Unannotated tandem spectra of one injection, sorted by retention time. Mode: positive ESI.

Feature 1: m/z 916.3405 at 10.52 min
610.8685/4%|611.8779/44%|612.8837/37%|613.8871/16%|916.3367/100%

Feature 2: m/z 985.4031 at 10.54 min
60.0839/4%|88.1121/15%|100.1110/4%|102.1284/100%|103.1293/7%|551.5091/4%|589.5010/8%|603.5487/14%|604.5471/12%

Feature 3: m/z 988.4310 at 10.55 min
88.1120/8%|829.7237/5%|830.6973/11%|830.7390/25%|905.7348/7%|906.7623/100%|906.8268/4%|928.6586/5%|988.4263/84%

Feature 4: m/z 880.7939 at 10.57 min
578.5209/4%|579.5253/10%|580.5284/12%|581.5277/7%|605.5365/4%|606.5402/7%|607.5465/4%|623.5012/61%|880.8008/100%

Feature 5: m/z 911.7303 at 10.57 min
102.1273/6%|562.5331/6%|563.5295/6%|564.5253/4%|613.5444/5%|614.5375/4%|652.5334/4%|655.5554/4%|829.7241/100%|894.7916/11%|911.7256/71%

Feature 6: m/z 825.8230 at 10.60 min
523.4708/9%|524.4752/15%|551.5026/62%|552.5060/100%|579.5334/6%|580.5373/14%

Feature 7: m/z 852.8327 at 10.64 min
550.4893/9%|551.4984/27%|552.5057/52%|553.5087/54%|577.5179/25%|578.5220/85%|579.5250/100%|580.5351/6%|581.5388/6%|606.5532/3%|607.5594/4%

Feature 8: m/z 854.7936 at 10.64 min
524.4877/2%|525.4763/2%|551.4940/4%|552.5042/6%|553.4860/2%|553.5103/13%|554.5107/16%|555.5081/7%|577.5164/3%|578.5208/9%|579.5243/23%|580.5294/29%|581.5339/18%|582.5530/2%|583.5497/2%|608.5588/3%|837.7925/2%|854.7957/100%

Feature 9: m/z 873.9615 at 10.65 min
573.4805/12%|574.4916/76%|575.4798/20%|575.5187/8%|576.5094/28%|577.5063/52%|578.5125/30%|580.5290/4%|591.5034/12%|600.4941/100%|601.5434/8%|602.5089/16%|602.5511/8%|856.7299/44%

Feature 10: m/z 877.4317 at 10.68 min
575.5044/33%|576.5074/53%|577.5192/69%|578.5222/100%|579.5349/30%|580.5383/46%|603.5356/56%|604.5389/93%|605.5526/3%|606.5524/6%|860.7722/9%|875.0032/4%

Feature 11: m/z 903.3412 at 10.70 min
575.5022/3%|577.5195/4%|578.5223/4%|601.5186/57%|602.5227/52%|603.5338/100%|604.5374/79%|605.5499/48%|606.5535/44%|629.5500/7%|630.5535/8%|868.7807/3%|885.7913/5%|886.7937/18%|900.9354/4%

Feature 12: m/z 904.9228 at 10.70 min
575.5041/5%|577.5093/4%|578.5220/4%|579.5261/5%|601.5192/17%|602.5226/55%|603.5279/81%|604.5378/88%|605.5417/100%|606.5541/46%|607.5572/53%|630.5534/7%|631.5596/12%|869.7872/4%|887.7979/24%|901.9277/4%

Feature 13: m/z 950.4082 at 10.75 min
602.5475/2%|603.5412/3%|613.8937/23%|614.8940/3%|644.9424/5%|645.9440/48%|646.9476/4%|646.9777/4%|677.5370/2%|865.7514/2%|865.7718/2%|865.8030/2%|868.7554/2%|890.6844/4%|890.7206/5%|908.7654/2%|947.7164/2%|950.4050/100%

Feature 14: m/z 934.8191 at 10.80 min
100.1133/17%|339.2900/4%|589.5600/4%|649.5172/27%|651.5320/31%|677.5477/100%|917.8133/3%|931.8904/3%

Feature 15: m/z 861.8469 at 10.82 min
538.5259/3%|561.5186/19%|562.5270/37%|563.5386/41%|564.5422/77%|575.5016/9%|576.5049/17%|577.5167/13%|578.5179/3%|579.5336/16%|587.5374/47%|588.5429/100%|589.5582/4%|590.5567/10%|601.5169/5%|602.5207/11%|605.5466/9%|844.7852/39%

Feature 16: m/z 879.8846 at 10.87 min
577.5190/64%|578.5222/100%|579.5343/61%|580.5369/96%|605.5507/50%|606.5540/94%|608.5652/4%|862.7967/5%|877.0094/4%

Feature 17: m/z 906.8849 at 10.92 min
576.5071/6%|577.5139/25%|578.5221/3%|579.5261/4%|603.5323/23%|604.5380/75%|605.5414/100%|606.5522/61%|607.5570/85%|608.5662/26%|609.5705/26%|632.5652/8%|633.5736/23%|889.8091/5%

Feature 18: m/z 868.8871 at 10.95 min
579.5335/36%|580.5367/93%|581.5392/100%

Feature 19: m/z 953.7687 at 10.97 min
846.5380/4%|868.7764/35%|871.7664/100%|953.7715/86%

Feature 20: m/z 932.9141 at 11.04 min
549.4836/7%|551.5024/5%|577.5173/42%|603.5339/17%|605.5485/58%|631.5639/57%|633.5799/100%|659.5965/47%|661.6092/4%|915.8325/8%

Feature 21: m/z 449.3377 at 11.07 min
59.0628/100%|88.1131/7%|366.2063/7%|388.9604/4%

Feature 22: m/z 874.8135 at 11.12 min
561.5068/7%|573.6873/6%|575.5028/98%|575.5598/11%|576.4966/3%|577.5195/100%|589.5100/20%|591.5219/9%|591.5530/4%|601.5082/68%|603.5306/38%|617.5460/28%|857.7178/8%|857.7432/4%|857.7653/6%

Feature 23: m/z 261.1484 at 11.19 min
98.9761/100%|99.9760/13%|99.9822/5%|140.0029/14%|140.9631/12%|141.0050/6%|141.0424/12%|158.9988/31%|159.0334/18%|160.0021/15%|160.0356/9%|200.9633/14%|201.0753/31%|242.9712/11%

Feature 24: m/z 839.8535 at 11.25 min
537.5227/8%|538.5286/15%|551.5036/4%|552.5076/11%|565.5539/47%|566.5571/100%|579.5353/3%|580.5381/6%|594.5981/3%|822.7996/16%

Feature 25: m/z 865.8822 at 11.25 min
563.5370/5%|564.5410/12%|565.5544/24%|566.5579/49%|577.5155/9%|578.5198/16%|580.5363/3%|591.5698/44%|592.5743/100%|848.8137/18%

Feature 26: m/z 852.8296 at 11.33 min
537.5225/5%|551.5392/23%|565.5474/30%|579.5677/100%|607.5967/3%|835.8085/10%|852.8294/52%

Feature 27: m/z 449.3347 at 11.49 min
59.0630/54%|281.1617/2%|449.3409/100%

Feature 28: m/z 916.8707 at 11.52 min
240.2609/4%|575.4824/5%|575.5013/5%|577.5259/4%|603.5366/10%|631.5596/30%|633.5673/5%|659.5953/100%|916.8617/73%

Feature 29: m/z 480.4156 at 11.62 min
88.1128/100%|89.1166/37%|90.1191/4%

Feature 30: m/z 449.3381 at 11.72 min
59.0627/46%|102.1274/2%|328.9525/2%|366.1965/2%|387.0681/2%|389.2552/2%|414.2881/1%|414.3025/1%|449.3415/100%

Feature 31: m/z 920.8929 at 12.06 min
240.2692/3%|551.5010/4%|579.5345/4%|635.5966/17%|663.6275/100%|920.8995/43%

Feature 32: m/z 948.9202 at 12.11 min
563.5375/12%|565.5531/15%|579.5298/4%|647.6320/12%|649.6462/7%|661.6088/7%|663.6256/6%|675.6611/100%|931.9017/14%|948.9280/64%

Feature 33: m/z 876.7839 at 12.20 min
575.5014/7%|577.5167/100%|578.5229/3%|579.5298/8%|602.5223/4%|603.5331/60%|859.7618/4%

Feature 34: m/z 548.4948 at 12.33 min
107.0501/18%|149.0594/38%|163.1131/8%|167.0701/20%|205.1240/4%|219.1709/3%|313.2373/4%|419.3506/89%|475.4127/100%|489.2506/7%|531.4763/15%|548.4998/89%

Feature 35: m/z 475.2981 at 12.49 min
88.1137/2%|251.0463/26%|295.1912/12%|307.1102/27%|307.1324/2%|355.2310/7%|363.1711/62%|393.3000/6%|414.9528/9%|415.1419/19%|415.1685/2%|415.2691/2%|415.2892/2%|419.2316/42%|475.2923/100%

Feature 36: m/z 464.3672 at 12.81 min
74.0977/67%|88.1134/12%|147.0636/4%|149.0230/6%|207.0332/3%|223.0611/3%|341.0154/11%|342.0226/2%|343.0153/34%|429.0775/6%|431.0915/25%|447.1201/50%|447.3373/5%|464.3712/100%

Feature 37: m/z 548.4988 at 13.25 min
102.1273/4%|107.0499/18%|149.0594/40%|163.1109/5%|167.0695/20%|273.1719/3%|317.1079/3%|419.3512/87%|475.4125/100%|489.2571/5%|513.3416/5%|531.3505/6%|531.4756/14%|548.4993/94%

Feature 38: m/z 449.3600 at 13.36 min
59.0633/100%

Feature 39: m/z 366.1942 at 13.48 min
88.1130/46%|139.0130/4%|201.0468/14%|223.1071/4%|261.9884/3%|263.0170/5%|279.0925/100%|282.1787/6%|349.2803/4%

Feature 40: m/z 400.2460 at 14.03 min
88.1129/100%|220.9254/5%|257.9756/3%|271.1505/11%|315.1933/3%|338.9604/4%|339.9741/25%|383.2739/8%|400.2495/52%

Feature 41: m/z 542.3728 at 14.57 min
196.9739/7%|222.9857/5%|225.0059/29%|235.0222/11%|237.0417/3%|253.0365/8%|477.2983/3%|495.3043/6%|495.3163/6%|507.3326/79%|525.3445/17%|542.3737/100%

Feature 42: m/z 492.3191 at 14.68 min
102.1282/100%|307.1083/3%|363.1711/7%|419.2327/5%|475.2975/10%|492.3214/3%

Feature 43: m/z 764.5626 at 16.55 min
102.1278/62%|413.2716/13%|414.2672/4%|579.5360/100%|617.1735/10%|617.2044/3%|705.4763/25%

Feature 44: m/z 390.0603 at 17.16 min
107.9653/20%|222.9643/31%|256.9648/27%|264.0209/43%|271.9375/32%|294.9295/19%|304.9530/19%|304.9734/63%|312.9332/44%|329.8680/80%|329.9499/65%|329.9643/23%|346.0264/100%|355.0696/31%|355.2843/65%|357.0595/31%|357.0800/31%|373.0916/51%

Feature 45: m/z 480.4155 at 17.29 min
88.1128/100%|89.1160/39%|445.3677/4%|463.3787/3%

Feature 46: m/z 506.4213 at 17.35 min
88.1127/30%|102.1283/6%|116.1433/100%|506.4149/56%

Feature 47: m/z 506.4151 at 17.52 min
88.1127/24%|102.1274/9%|116.1432/100%|506.4202/52%

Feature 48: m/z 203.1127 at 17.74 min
82.9990/100%|101.0087/57%|101.9505/16%|102.0923/9%|102.1287/6%|142.9777/4%|143.0181/14%|143.0552/74%|161.0933/4%|161.9697/5%|203.1120/24%

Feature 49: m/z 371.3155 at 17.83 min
71.0886/9%|88.1150/25%|111.0432/26%|129.0540/60%|147.0648/16%|241.1799/21%|250.9600/14%|250.9742/10%|259.1901/22%|266.9941/48%|267.0440/14%|281.0508/12%|284.1619/19%|310.9749/10%|311.1205/10%|354.3729/19%|355.0721/100%|371.3124/69%

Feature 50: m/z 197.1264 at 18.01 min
70.9579/25%|72.9344/13%|98.0233/17%|111.9845/14%|113.0328/81%|113.0655/10%|113.9572/26%|114.9445/20%|115.0522/10%|136.9186/31%|139.0479/11%|141.0967/20%|152.9209/38%|155.0872/68%|155.1203/12%|155.9748/75%|155.9839/17%|197.1263/100%

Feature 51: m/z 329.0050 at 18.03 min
80.9757/7%|98.9843/100%|100.9981/3%|174.9900/43%|176.9877/25%|250.9906/13%|251.0061/23%|252.9949/44%|268.9709/6%|329.0043/76%

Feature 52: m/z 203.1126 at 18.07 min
82.9987/100%|98.9761/4%|101.0087/69%|101.9510/8%|102.0909/5%|111.0039/5%|143.0179/22%|143.0546/80%|203.1132/27%

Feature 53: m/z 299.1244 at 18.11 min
57.0707/5%|96.9511/16%|98.9784/7%|112.9254/4%|130.9387/92%|136.9221/6%|153.0115/6%|180.9810/8%|187.0003/100%|197.0420/5%|210.8660/3%|216.9495/28%|219.0583/6%|238.9152/3%|240.9876/6%|243.0621/37%|282.1990/4%|299.1271/77%

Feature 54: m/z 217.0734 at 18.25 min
54.9882/9%|71.9531/6%|98.9757/100%|114.9177/17%|156.9335/4%|157.0164/43%|158.0123/6%|158.9445/5%|158.9949/3%|173.0809/6%|174.9403/3%

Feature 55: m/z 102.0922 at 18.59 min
60.0473/100%|60.0840/10%|102.0924/71%

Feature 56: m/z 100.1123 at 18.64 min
55.0570/100%|58.0683/6%|83.0872/78%|100.1138/78%

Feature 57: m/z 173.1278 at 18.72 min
71.9509/8%|89.0354/25%|112.9232/100%|113.9510/20%|131.0818/66%|154.9327/47%|154.9742/10%|155.0678/8%|170.9695/8%|173.1273/69%

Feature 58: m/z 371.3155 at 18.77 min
57.0708/5%|59.0642/40%|71.0891/5%|73.0479/8%|88.1108/14%|101.0607/14%|111.0444/32%|129.0538/100%|147.0647/19%|241.1758/40%|250.9627/32%|259.1869/20%|266.9988/60%|336.2965/4%|354.1552/8%|355.0707/41%|371.3119/81%

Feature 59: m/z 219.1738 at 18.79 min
54.9883/7%|98.9758/100%|158.9955/14%|159.0320/33%|219.1751/10%

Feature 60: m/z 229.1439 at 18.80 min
55.0553/13%|83.0483/15%|83.0918/24%|106.0392/4%|111.0458/16%|127.0851/36%|127.9596/15%|128.9578/5%|145.0296/16%|169.0692/17%|169.0969/70%|169.1307/23%|170.0934/10%|187.1446/100%|188.0162/31%|211.0919/13%|211.1104/25%|211.1426/57%

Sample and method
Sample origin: Homo sapiens
Material: plasma
Title: Metabolomics Workbench ST000708 - GNPS - Metabolic effects of weight reduction of very low energy diet vs dietary counseling
